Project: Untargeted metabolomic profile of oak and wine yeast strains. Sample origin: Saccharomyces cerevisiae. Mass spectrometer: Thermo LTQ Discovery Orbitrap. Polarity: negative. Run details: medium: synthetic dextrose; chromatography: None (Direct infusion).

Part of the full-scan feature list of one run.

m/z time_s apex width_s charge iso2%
325.126 15 3.2e5 3 - -
174.089 15 2.3e5 6 - -
132.031 15 2.2e5 5 - -
59.014 15 1.8e5 4 - -
283.030 15 1.1e5 6 - -
307.085 15 1.1e5 4 - -
156.991 15 9.6e4 6 - -
187.042 15 9.3e4 4 - -
154.063 15 9.0e4 3 - -
127.052 15 9.0e4 12 - -
141.017 15 8.8e4 7 - -
194.947 15 7.7e4 4 - -
118.051 15 6.8e4 7 - -
354.153 15 6.4e4 3 - -
217.013 15 5.4e4 6 - -
158.971 15 4.1e4 5 - -
352.936 15 4.1e4 2 - -
320.988 15 4.1e4 4 - -
216.125 15 4.1e4 9 - -
517.025 15 3.7e4 2 - -
184.002 15 1.1e5 8 - -
341.907 15 2.6e4 2 - -
228.919 16 7.7e4 6 - -
290.871 16 4.1e4 8 - -
390.798 16 2.4e4 2 - -
336.962 17 7.0e4 7 - -
252.886 17 5.2e4 10 - -
167.044 17 5.1e4 10 - -
268.860 17 5.0e4 6 - -
79.951 17 2.3e4 8 - -
161.046 17 2.2e5 12 - -
131.036 17 6.5e4 12 - -
274.897 17 3.4e4 5 - -
112.986 17 3.2e4 5 - -
281.108 18 7.1e4 9 - -
330.864 18 4.8e4 2 - -
174.909 18 3.5e4 5 - -
346.838 18 2.7e4 3 - -
195.888 18 3.4e4 4 - -
129.093 18 3.1e4 4 - -
304.849 18 3.3e4 3 - -
211.061 19 4.7e4 11 - -
145.099 19 3.5e4 3 - -
147.068 19 3.3e4 9 - -
235.041 19 3.4e4 9 - -
196.963 20 5.1e4 13 - -
316.769 20 3.5e4 3 - -
222.886 21 8.8e4 18 - -
290.842 21 4.8e4 15 - -
316.961 21 2.9e4 5 - -
173.958 21 2.6e4 5 - -
157.064 21 1.5e5 19 - -
308.928 21 5.5e4 13 - -
195.087 21 4.7e4 5 - -
485.788 21 4.5e4 7 - -
230.950 22 6.3e4 18 - -
330.864 22 4.8e4 3 - -
783.524 22 4.0e4 15 - -
299.259 22 3.3e4 5 - -
318.901 22 5.2e4 16 - -
115.017 23 1.2e5 12 - -
138.028 23 7.4e4 11 - -
132.937 23 3.6e4 11 - -
173.105 23 1.3e5 24 - -
320.844 23 8.3e4 14 - -
311.296 23 3.9e4 4 - -
198.906 24 7.1e4 16 - -
376.814 24 3.7e4 5 - -
236.862 24 2.0e5 13 - -
195.878 24 6.5e4 9 - -
270.849 24 6.1e4 25 - -
238.860 24 4.6e4 15 - -
317.161 24 3.4e4 3 - -
116.960 25 1.5e5 17 - -
278.852 25 3.2e4 7 - -
145.099 25 3.1e4 6 - -
188.903 25 3.6e4 9 - -
195.881 26 6.7e4 18 - -
248.870 26 3.5e4 10 - -
276.854 27 1.1e5 15 - -
220.888 27 5.7e5 20 - -
260.880 27 2.9e5 22 - -
160.950 27 1.8e5 15 - -
342.826 27 1.5e5 11 - -
358.800 27 5.5e4 14 - -
399.837 27 3.7e4 6 - -
154.916 27 3.6e4 12 - -
313.218 27 2.3e4 7 - -
680.483 28 3.5e4 3 - -
205.007 28 3.4e4 5 - -
219.067 28 2.4e4 4 - -
225.008 29 5.2e4 18 - -
285.272 29 2.5e4 4 - -
66.085 30 2.2e4 7 - -
783.521 30 3.8e4 8 - -
195.887 30 3.6e4 6 - -
196.941 30 2.8e4 19 - -
323.190 31 3.9e4 11 - -
254.875 31 1.5e5 19 - -
235.041 31 4.1e4 4 - -
360.839 31 3.8e4 9 - -
344.824 31 3.4e4 3 - -
216.125 31 2.8e4 3 - -
76.970 32 9.0e5 24 - -
302.927 32 1.3e5 16 - -
159.007 32 1.2e5 17 - -
60.993 32 4.4e4 14 - -
173.958 32 3.8e4 12 - -
317.162 32 3.3e4 4 - -
262.878 32 3.1e4 7 - -
332.852 33 7.9e4 12 - -
150.948 33 6.1e4 17 - -
282.253 33 4.5e4 3 - -
274.868 33 3.2e4 9 - -
87.551 33 2.1e4 5 - -
326.852 33 1.9e5 21 - -
382.818 33 5.1e4 6 - -
311.296 34 4.3e4 6 - -
196.939 36 2.5e4 3 - -
360.840 37 3.0e4 6 - -
308.927 37 3.2e4 4 - -
274.881 37 2.7e4 3 - -
197.038 37 2.3e4 3 - -
87.550 38 1.9e4 4 - -
220.981 38 3.5e4 6 - -
195.087 38 3.5e4 5 - -
382.820 39 2.4e4 3 - -
78.967 42 3.9e4 5 - -
